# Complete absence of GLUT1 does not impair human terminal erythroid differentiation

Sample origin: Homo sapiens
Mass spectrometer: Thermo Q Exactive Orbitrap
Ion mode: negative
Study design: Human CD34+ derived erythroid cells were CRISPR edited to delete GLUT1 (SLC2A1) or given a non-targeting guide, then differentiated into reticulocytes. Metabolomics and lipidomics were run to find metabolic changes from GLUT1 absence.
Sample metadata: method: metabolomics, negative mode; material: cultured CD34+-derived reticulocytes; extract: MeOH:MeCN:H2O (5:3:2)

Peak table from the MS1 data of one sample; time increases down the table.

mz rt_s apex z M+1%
480.309 112 2.9e4 1 27
267.160 112 2.0e4 - -
612.261 112 1.8e4 1 42
598.289 112 1.1e4 - -
556.325 112 9.7e3 - -
329.115 112 8.6e3 - -
343.129 112 7.9e3 - -
477.223 112 5.7e3 - -
215.032 112 4.3e3 - -
146.965 112 5.8e4 - -
277.184 112 3.6e4 - -
136.039 112 3.4e4 - -
201.149 112 2.8e4 - -
237.149 112 2.8e4 - -
281.248 112 2.5e4 1 25
271.109 112 2.4e4 - -
155.070 112 2.3e4 - -
221.121 112 2.2e4 - -
205.106 112 1.9e4 - -
256.192 112 1.5e4 - -
349.204 112 1.4e4 - -
335.021 112 1.0e4 - -
159.065 112 8.4e3 - -
194.045 112 8.1e3 - -
273.075 112 7.4e3 - -
337.017 112 6.8e3 - -
251.113 112 6.3e3 - -
683.172 112 3.8e3 - -
343.071 112 3.6e3 - -
355.195 112 3.2e3 - -
375.158 113 3.5e4 - -
283.103 113 3.1e4 - -
619.289 113 3.1e4 - -
305.032 113 3.0e4 - -
185.117 113 3.0e4 - -
207.105 113 2.5e4 - -
251.128 113 2.2e4 - -
163.075 113 1.5e4 - -
402.177 113 1.4e4 - -
309.153 113 1.3e4 - -
